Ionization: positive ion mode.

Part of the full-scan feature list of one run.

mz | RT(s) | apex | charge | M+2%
703.611 | 253 | 3.3e4 | 2 | -
599.379 | 253 | 3.1e4 | - | -
704.268 | 253 | 2.9e4 | 3 | -
606.237 | 253 | 2.9e4 | - | -
607.649 | 253 | 2.8e4 | - | -
705.430 | 253 | 2.7e4 | - | -
841.913 | 253 | 2.7e4 | - | -
840.924 | 253 | 2.6e4 | - | -
606.106 | 253 | 2.6e4 | - | -
603.800 | 253 | 2.5e4 | - | -
696.767 | 253 | 2.5e4 | 3 | -
831.918 | 253 | 2.3e4 | - | -
601.225 | 253 | 2.3e4 | - | -
610.233 | 253 | 2.1e4 | - | -
602.645 | 253 | 1.8e4 | - | -
850.521 | 253 | 1.8e4 | - | -
841.126 | 253 | 1.7e4 | - | -
698.752 | 253 | 1.7e4 | - | -
609.953 | 253 | 1.6e4 | - | -
614.371 | 253 | 1.6e4 | - | -
708.273 | 253 | 1.5e4 | - | -
612.812 | 253 | 6.5e4 | - | -
612.957 | 253 | 4.7e4 | - | -
613.515 | 253 | 4.2e4 | - | -
612.105 | 253 | 3.9e4 | - | -
611.959 | 253 | 3.5e4 | - | -
711.767 | 253 | 3.5e4 | 2 | -
704.435 | 253 | 3.4e4 | 3 | -
619.243 | 253 | 3.3e4 | - | -
711.937 | 253 | 3.3e4 | - | -
613.105 | 253 | 3.2e4 | - | -
619.951 | 253 | 3.1e4 | - | -
719.276 | 253 | 3.0e4 | - | -
619.522 | 253 | 3.0e4 | - | -
618.815 | 253 | 2.9e4 | - | -
607.939 | 253 | 2.8e4 | - | -
613.806 | 253 | 2.7e4 | - | -
711.117 | 253 | 2.6e4 | 2 | -
613.230 | 253 | 2.5e4 | - | -
615.957 | 253 | 2.5e4 | - | -
841.713 | 253 | 2.3e4 | - | -
618.394 | 253 | 2.3e4 | - | -
604.798 | 253 | 2.3e4 | - | -
850.720 | 253 | 2.0e4 | - | -
718.282 | 253 | 2.0e4 | 3 | -
604.948 | 253 | 1.9e4 | - | -
718.448 | 253 | 1.8e4 | - | -
849.525 | 253 | 1.8e4 | - | -
635.380 | 253 | 1.7e4 | - | -
859.327 | 253 | 1.7e4 | - | -
622.812 | 253 | 1.7e4 | - | -
615.812 | 253 | 1.6e4 | - | -
622.655 | 253 | 1.6e4 | - | -
618.672 | 253 | 1.6e4 | - | -
611.814 | 253 | 1.5e4 | - | -
710.946 | 253 | 1.5e4 | - | -
614.502 | 253 | 1.5e4 | - | -
616.111 | 253 | 1.5e4 | - | -
708.113 | 253 | 1.5e4 | - | -
617.503 | 253 | 1.4e4 | - | -
849.925 | 253 | 1.4e4 | - | -
623.653 | 253 | 1.2e4 | - | -
618.113 | 253 | 1.2e4 | - | -
618.961 | 254 | 4.9e4 | - | -
619.107 | 254 | 4.8e4 | - | -
619.811 | 254 | 4.5e4 | - | -
625.387 | 254 | 3.6e4 | - | -
619.658 | 254 | 3.2e4 | - | -
625.532 | 254 | 2.9e4 | - | -
625.113 | 254 | 2.9e4 | - | -
626.098 | 254 | 2.8e4 | - | -
625.813 | 254 | 2.6e4 | - | -
624.680 | 254 | 2.6e4 | - | -
624.820 | 254 | 2.4e4 | - | -
618.261 | 254 | 2.2e4 | - | -
620.657 | 254 | 2.2e4 | - | -
725.789 | 254 | 2.1e4 | - | -
631.970 | 254 | 2.0e4 | - | -
619.383 | 254 | 2.0e4 | - | -
632.385 | 254 | 1.9e4 | - | -
620.375 | 254 | 1.9e4 | - | -
626.660 | 254 | 1.8e4 | - | -
625.673 | 254 | 1.8e4 | - | -
859.520 | 254 | 1.7e4 | - | -
725.626 | 254 | 1.7e4 | 3 | -
719.442 | 254 | 1.6e4 | - | -
622.114 | 254 | 1.6e4 | - | -
726.277 | 254 | 1.5e4 | 3 | -
868.131 | 254 | 1.4e4 | - | -
620.236 | 254 | 1.2e4 | - | -
850.319 | 254 | 1.2e4 | - | -
629.658 | 254 | 1.1e4 | - | -
634.663 | 254 | 1.1e4 | - | -
631.684 | 254 | 3.3e4 | - | -
631.822 | 254 | 3.3e4 | - | -
625.240 | 254 | 2.7e4 | - | -
631.538 | 254 | 2.6e4 | - | -
630.972 | 254 | 2.4e4 | - | -
726.446 | 254 | 2.3e4 | 3 | -
631.119 | 254 | 2.3e4 | - | -
632.527 | 254 | 2.1e4 | - | -
626.240 | 254 | 2.0e4 | - | -
727.276 | 254 | 1.8e4 | - | -
733.952 | 254 | 1.8e4 | - | -
637.683 | 254 | 1.7e4 | - | -
734.780 | 254 | 1.7e4 | - | -
622.955 | 254 | 1.5e4 | - | -
733.129 | 254 | 1.4e4 | - | -
631.267 | 254 | 1.4e4 | - | -
634.817 | 254 | 1.4e4 | - | -
628.966 | 254 | 1.3e4 | - | -
734.612 | 254 | 1.3e4 | - | -
555.469 | 254 | 1.2e4 | - | -
868.326 | 254 | 1.2e4 | - | -
556.212 | 254 | 1.2e4 | - | -
558.221 | 254 | 1.1e4 | - | -
734.292 | 254 | 1.1e4 | - | -
732.957 | 254 | 1.0e4 | - | -
625.957 | 254 | 3.2e4 | - | -
637.973 | 254 | 3.2e4 | - | -
637.828 | 254 | 2.8e4 | - | -
638.676 | 254 | 2.2e4 | - | -
638.822 | 254 | 2.2e4 | - | -
644.823 | 254 | 2.0e4 | - | -
644.396 | 254 | 2.0e4 | - | -
637.271 | 254 | 2.0e4 | - | -
637.123 | 254 | 1.8e4 | - | -
630.827 | 254 | 1.8e4 | - | -
741.122 | 254 | 1.5e4 | 1 | -
741.289 | 254 | 1.5e4 | - | -
643.974 | 254 | 1.5e4 | - | -
113.964 | 254 | 1.4e4 | - | -
740.295 | 254 | 1.4e4 | - | -
561.227 | 254 | 1.3e4 | - | -
643.422 | 254 | 1.3e4 | - | -
643.547 | 254 | 1.2e4 | - | -
638.250 | 254 | 1.2e4 | - | -
560.474 | 254 | 1.2e4 | - | -
572.232 | 254 | 1.1e4 | - | -
740.462 | 254 | 1.1e4 | - | -
876.935 | 254 | 1.1e4 | - | -
636.971 | 254 | 1.0e4 | - | -
651.398 | 254 | 1.0e4 | - | -
639.384 | 254 | 1.0e4 | - | -
747.798 | 254 | 9.0e3 | - | -
644.970 | 254 | 1.9e4 | - | -
650.689 | 254 | 1.4e4 | - | -
644.678 | 254 | 1.2e4 | - | -
645.250 | 254 | 1.1e4 | - | -
651.251 | 254 | 1.1e4 | - | -
571.483 | 254 | 1.1e4 | - | -
566.730 | 254 | 1.1e4 | - | -
650.836 | 254 | 1.0e4 | - | -
644.543 | 254 | 1.0e4 | - | -
748.800 | 254 | 9.9e3 | - | -
572.101 | 254 | 9.8e3 | - | -
647.373 | 254 | 9.7e3 | - | -
755.799 | 254 | 9.4e3 | - | -
650.278 | 254 | 9.2e3 | - | -
894.748 | 254 | 8.8e3 | - | -
647.977 | 254 | 8.3e3 | - | -
755.144 | 254 | 7.3e3 | - | -
650.405 | 255 | 1.6e4 | - | -
656.835 | 255 | 1.5e4 | - | -
650.544 | 255 | 1.4e4 | - | -
656.982 | 255 | 1.3e4 | 1 | -
656.693 | 255 | 1.3e4 | - | -
649.978 | 255 | 1.2e4 | - | -
657.543 | 255 | 1.1e4 | - | -
576.986 | 255 | 1.1e4 | - | -
755.963 | 255 | 1.0e4 | - | -
577.480 | 255 | 1.0e4 | - | -
657.398 | 255 | 1.0e4 | - | -
656.135 | 255 | 9.6e3 | - | -
582.987 | 255 | 9.0e3 | - | -
651.828 | 255 | 8.9e3 | - | -
572.475 | 255 | 8.3e3 | - | -
655.985 | 255 | 8.0e3 | - | -
663.838 | 255 | 7.7e3 | - | -
582.612 | 255 | 7.5e3 | - | -
582.243 | 255 | 7.3e3 | - | -
903.545 | 255 | 7.2e3 | - | -
577.238 | 255 | 6.8e3 | - | -
582.492 | 255 | 1.1e4 | - | -
588.612 | 255 | 8.4e3 | - | -
669.558 | 255 | 7.7e3 | - | -
662.843 | 255 | 6.5e3 | - | -
669.987 | 255 | 6.4e3 | - | -
587.860 | 255 | 5.6e3 | - | -
670.405 | 255 | 5.3e3 | - | -
669.412 | 255 | 7.0e3 | - | -
675.847 | 255 | 5.0e3 | - | -
247.244 | 256 | 1.6e4 | - | -
479.141 | 257 | 2.9e4 | 1 | 109
439.161 | 257 | 5.5e3 | - | -
202.217 | 258 | 1.1e4 | - | -
398.342 | 258 | 9.5e3 | 1 | -
290.073 | 258 | 9.2e3 | - | -
851.708 | 258 | 5.6e3 | - | -
353.228 | 259 | 5.3e3 | - | -
